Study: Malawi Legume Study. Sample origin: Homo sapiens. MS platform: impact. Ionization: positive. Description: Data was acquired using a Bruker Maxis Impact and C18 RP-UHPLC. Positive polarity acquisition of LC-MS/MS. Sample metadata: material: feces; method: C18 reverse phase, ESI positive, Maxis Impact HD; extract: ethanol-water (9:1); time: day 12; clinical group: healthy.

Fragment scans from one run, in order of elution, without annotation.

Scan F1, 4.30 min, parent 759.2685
Intense (over 33%): m/z 297.1240	583.2560	584.2595
Moderate (8 to 33%): m/z 177.0547	253.1381	298.1322	315.1528	450.2063	465.2279	672.9514

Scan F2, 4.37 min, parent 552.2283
Intense (over 33%): m/z 413.2383	511.2085	529.2200	530.2182
Moderate (8 to 33%): m/z 395.2295	414.2399	431.2500	432.2491	493.1977	531.2223

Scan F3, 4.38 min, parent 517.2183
Intense (over 33%): m/z 142.9392
Moderate (8 to 33%): m/z 162.1100	177.0320	237.1027	281.0393	306.0138	327.0475	354.0298	411.9883	459.2799

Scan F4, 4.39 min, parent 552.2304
Intense (over 33%): m/z 395.2264	413.2372	493.1907	511.2031	529.2111	530.2180
Moderate (8 to 33%): m/z 414.2481	431.2530	494.1953	512.2184

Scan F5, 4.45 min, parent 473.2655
Intense (over 33%): m/z 357.2807
Moderate (8 to 33%): m/z 140.0709	161.1344	208.0284	278.9330	345.0217	358.2777	375.2957	434.1750	470.2521

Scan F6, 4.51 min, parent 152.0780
Intense (over 33%): m/z 105.0335	117.0441	120.0591	129.0606	133.0609	138.0625	141.0726	146.1030	152.0804
Moderate (8 to 33%): m/z 96.0701

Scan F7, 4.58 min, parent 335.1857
Intense (over 33%): m/z 105.0676	112.9879	188.9530	211.9557	276.1415	287.0981	305.1574	314.6678	327.1086	333.2263

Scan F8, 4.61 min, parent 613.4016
Intense (over 33%): m/z 383.3324	401.3358
Moderate (8 to 33%): m/z 177.0452	201.1642	255.2094	283.2422	357.9916	365.3129	384.3271	400.3286

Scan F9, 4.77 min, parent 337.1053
Intense (over 33%): m/z 337.1055
Moderate (8 to 33%): m/z 161.1316
Faint (up to 8%): m/z 132.0931	158.0722	268.1665	269.1545	271.0911	307.1393	317.1239	320.1653

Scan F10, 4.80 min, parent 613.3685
Intense (over 33%): m/z 141.0168	383.3305	384.3358
Moderate (8 to 33%): m/z 187.1497	241.2008	365.3198	366.3290	401.3423	402.3568	577.3478

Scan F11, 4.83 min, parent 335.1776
Intense (over 33%): m/z 98.9764	99.9879	138.1394	178.0244	182.0441	208.1205	240.1530	250.9430	290.8608	314.1413

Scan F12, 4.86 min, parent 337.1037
Intense (over 33%): m/z 337.1031
Faint (up to 8%): m/z 97.0998	130.0869	194.8999	209.0557	222.9497	224.1304	296.1181	317.1611	320.1100

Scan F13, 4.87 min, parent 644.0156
Intense (over 33%): m/z 644.0148
Moderate (8 to 33%): m/z 415.0624	423.0108	447.2493	448.2505	496.5958	527.2092	527.5275	536.2532	576.6111

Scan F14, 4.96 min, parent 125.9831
Intense (over 33%): m/z 84.9599
Moderate (8 to 33%): m/z 102.9582	120.9842
Faint (up to 8%): m/z 85.0251

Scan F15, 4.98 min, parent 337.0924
Intense (over 33%): m/z 99.0450	127.1143	145.0359	179.0184	206.8673	224.9493	306.0627	324.9196	331.2118	335.2214

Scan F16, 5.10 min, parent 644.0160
Intense (over 33%): m/z 644.0067
Moderate (8 to 33%): m/z 137.1011	201.0356	222.0231	375.3509	386.2619	388.8493	499.6620	581.5149	598.2765

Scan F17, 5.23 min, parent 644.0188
Intense (over 33%): m/z 644.0128
Moderate (8 to 33%): m/z 219.9341	317.0549	317.8586	357.1160	433.0324	434.7754	558.7663	602.0223	628.2877

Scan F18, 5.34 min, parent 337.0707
Intense (over 33%): m/z 107.0489	110.9715	200.9476	203.0473	207.0228	242.0532	288.0291	290.0639	304.7153	308.9103

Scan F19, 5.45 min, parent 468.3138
Intense (over 33%): m/z 104.0969	184.0725	293.1409
Moderate (8 to 33%): m/z 101.0708	109.0915	125.0017	329.0002	369.2225	399.0376	436.2813

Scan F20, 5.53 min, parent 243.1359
Intense (over 33%): m/z 243.1357
Moderate (8 to 33%): m/z 193.0399	199.0995	202.0045	203.1097	215.0081
Faint (up to 8%): m/z 97.9907	165.1655	207.0236	222.0407

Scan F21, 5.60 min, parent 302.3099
Intense (over 33%): m/z 282.2840	283.2815	284.2976	302.3104
Moderate (8 to 33%): m/z 79.0561	94.8575	252.2744	264.2754	275.0963	285.2921

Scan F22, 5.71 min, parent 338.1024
Intense (over 33%): m/z 177.9853	215.1841	254.0125	265.9681	290.2881	293.9974	320.2967	338.1065
Moderate (8 to 33%): m/z 130.1545	157.9921

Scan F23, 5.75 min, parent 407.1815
Intense (over 33%): m/z 407.1846
Moderate (8 to 33%): m/z 107.0707	272.9782	337.2023	361.9528	389.0395
Faint (up to 8%): m/z 145.0016	257.1396	328.8708	362.0001

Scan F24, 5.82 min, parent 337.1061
Intense (over 33%): m/z 337.1026
Moderate (8 to 33%): m/z 254.0525	335.2145
Faint (up to 8%): m/z 85.0304	179.0301	194.9092	291.8631	292.9535	298.9899	330.9277

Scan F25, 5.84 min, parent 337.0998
Intense (over 33%): m/z 99.0463	116.9950	159.0952	167.0723	168.0043	274.0299	276.2660	288.9615	292.1904	292.8870

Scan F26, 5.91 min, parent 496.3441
Intense (over 33%): m/z 184.0733	496.3459
Moderate (8 to 33%): m/z 88.0367	106.0510	167.9825	173.0251	277.9798	310.9618	341.2054	441.0471

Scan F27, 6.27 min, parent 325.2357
Intense (over 33%): m/z 325.2384
Moderate (8 to 33%): m/z 95.0898	264.2737	323.2340
Faint (up to 8%): m/z 121.0361	132.0609	141.0485	230.8652	276.0847	285.0925

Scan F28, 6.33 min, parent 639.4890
Intense (over 33%): m/z 339.2237	357.2302	375.2403	639.4910
Moderate (8 to 33%): m/z 321.2082	340.2245	341.2233	358.2357
Faint (up to 8%): m/z 338.2217	437.2547

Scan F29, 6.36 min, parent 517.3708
Intense (over 33%): m/z 517.3730
Moderate (8 to 33%): m/z 104.1055
Faint (up to 8%): m/z 184.0759	184.0932	235.0165	335.9991	367.3408	369.2078	459.2565	491.8628

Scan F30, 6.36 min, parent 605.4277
Intense (over 33%): m/z 605.4255
Moderate (8 to 33%): m/z 155.0089	427.3218
Faint (up to 8%): m/z 104.1071	216.9249	299.1087	332.1548	417.9341	439.2154	554.3533

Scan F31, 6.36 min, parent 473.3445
Intense (over 33%): m/z 473.3480
Moderate (8 to 33%): m/z 285.2415
Faint (up to 8%): m/z 133.9721	149.0130	222.1423	292.0170	357.2415	366.9971	410.3124	466.7180

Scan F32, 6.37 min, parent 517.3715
Intense (over 33%): m/z 517.3742
Moderate (8 to 33%): m/z 184.0539	184.0741	313.2800
Faint (up to 8%): m/z 104.1059	125.0002	294.9420	305.2589	421.2332	459.2477

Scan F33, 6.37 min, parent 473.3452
Intense (over 33%): m/z 473.3454
Moderate (8 to 33%): m/z 410.3725
Faint (up to 8%): m/z 111.1205	145.1277	146.1124	163.1496	217.8496	303.1989	305.9475	359.1440

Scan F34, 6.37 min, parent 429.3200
Intense (over 33%): m/z 429.3199
Moderate (8 to 33%): m/z 257.0632	266.9033	303.1697	387.2400	427.3867
Faint (up to 8%): m/z 241.9847	339.3015	387.1981	392.8299

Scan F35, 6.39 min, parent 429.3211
Intense (over 33%): m/z 429.3199
Faint (up to 8%): m/z 116.0724	233.1732	243.0831	278.0805	361.2686	379.0108	379.2700	387.1347	427.2946

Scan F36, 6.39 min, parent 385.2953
Intense (over 33%): m/z 385.2937
Moderate (8 to 33%): m/z 221.1423	303.1829
Faint (up to 8%): m/z 109.0628	128.9516	144.0992	251.9678	303.1340	329.2050	357.2290

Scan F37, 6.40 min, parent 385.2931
Intense (over 33%): m/z 385.2914
Moderate (8 to 33%): m/z 193.9688
Faint (up to 8%): m/z 194.8336	199.0483	285.0691	291.3310	321.1951	335.0839	344.8340	361.0217

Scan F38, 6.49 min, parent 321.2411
Intense (over 33%): m/z 321.2391
Faint (up to 8%): m/z 120.9113	155.9773	175.1475	199.9232	220.8867	255.0444	261.9786	269.9334	299.1084

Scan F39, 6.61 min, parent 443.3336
Intense (over 33%): m/z 443.3347
Faint (up to 8%): m/z 283.8639	369.2068	383.0931	395.1918	396.4351	402.1458	412.2168	436.2017	441.3947

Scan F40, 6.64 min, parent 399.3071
Intense (over 33%): m/z 399.3123
Moderate (8 to 33%): m/z 181.1075	358.0079	397.2961
Faint (up to 8%): m/z 119.9931	301.0702	332.1945	389.8032	392.6611	397.6998

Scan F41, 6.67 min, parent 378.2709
Intense (over 33%): m/z 313.6797	378.2657
Moderate (8 to 33%): m/z 97.0646	165.0408	277.1332	287.2371	305.2475	312.8719	330.2532	343.2312

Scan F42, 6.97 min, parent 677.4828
Intense (over 33%): m/z 677.4785
Moderate (8 to 33%): m/z 520.4935	538.5163	539.5229
Faint (up to 8%): m/z 348.9856	513.2469	536.5239	539.4487	540.5353	675.4512

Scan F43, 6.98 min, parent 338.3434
Intense (over 33%): m/z 338.3416
Moderate (8 to 33%): m/z 82.9458	83.0849	125.0983	165.1449	184.0727	286.8175	298.3269	331.2113	336.6597

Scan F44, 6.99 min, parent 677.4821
Intense (over 33%): m/z 538.5197	677.4797
Moderate (8 to 33%): m/z 184.0742	265.2766	302.3447	502.5019	536.5338	539.5291	569.2358
Faint (up to 8%): m/z 326.3029

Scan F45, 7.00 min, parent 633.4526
Intense (over 33%): m/z 633.4568
Faint (up to 8%): m/z 188.9521	236.9216	256.0569	264.2687	268.2180	282.2762	337.1245	436.3431	614.9294

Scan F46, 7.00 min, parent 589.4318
Intense (over 33%): m/z 589.4314
Moderate (8 to 33%): m/z 184.0732	306.2652
Faint (up to 8%): m/z 317.8642	335.1509	351.1202	374.2233	425.7205	431.2390	514.7592

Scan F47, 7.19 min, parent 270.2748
Intense (over 33%): m/z 109.1013	147.0619	171.9935	179.1631	202.9949	211.0506	268.2595

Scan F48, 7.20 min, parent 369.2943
Intense (over 33%): m/z 369.2980
Moderate (8 to 33%): m/z 101.0599	184.0750	213.9364	235.0507	294.1716	325.2065
Faint (up to 8%): m/z 86.0592	136.1219	208.2035

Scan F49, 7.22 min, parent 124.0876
Intense (over 33%): m/z 124.0881
Faint (up to 8%): m/z 97.0322

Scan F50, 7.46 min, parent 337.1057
Intense (over 33%): m/z 337.1055
Moderate (8 to 33%): m/z 331.2178
Faint (up to 8%): m/z 83.0814	137.9637	140.0304	184.0723	195.1749	303.2451	332.1398	334.6657

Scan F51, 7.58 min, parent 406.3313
Intense (over 33%): m/z 406.3311
Moderate (8 to 33%): m/z 155.0103	184.0726	194.0300	360.3227
Faint (up to 8%): m/z 107.0532	250.1721	300.9391	343.2206	381.1492

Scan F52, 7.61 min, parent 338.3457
Intense (over 33%): m/z 111.1248	139.0775	148.9933	158.0309	164.9227	176.9841	200.9718	336.2419	336.3250	338.3412

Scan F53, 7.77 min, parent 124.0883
Intense (over 33%): m/z 124.0871
Faint (up to 8%): m/z 83.0593	107.0654

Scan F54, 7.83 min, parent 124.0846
Intense (over 33%): m/z 124.0863
Faint (up to 8%): m/z 92.9474	115.9655

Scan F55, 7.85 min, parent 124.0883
Intense (over 33%): m/z 124.0859
Faint (up to 8%): m/z 107.0595	116.9711

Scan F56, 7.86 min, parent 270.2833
Intense (over 33%): m/z 270.2813
Faint (up to 8%): m/z 85.1005	111.1164	118.0795	156.0152	203.1812	240.1239	259.0077

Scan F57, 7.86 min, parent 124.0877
Intense (over 33%): m/z 124.0865
Moderate (8 to 33%): m/z 83.0588
Faint (up to 8%): m/z 108.0509	112.0029

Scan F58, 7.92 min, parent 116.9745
Intense (over 33%): m/z 74.9374	92.9489	116.9735

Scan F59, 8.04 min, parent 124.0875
Intense (over 33%): m/z 124.0859
Faint (up to 8%): m/z 84.0428	119.5390

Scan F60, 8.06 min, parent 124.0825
Intense (over 33%): m/z 83.0608	97.0756	116.9719
Moderate (8 to 33%): m/z 117.0476
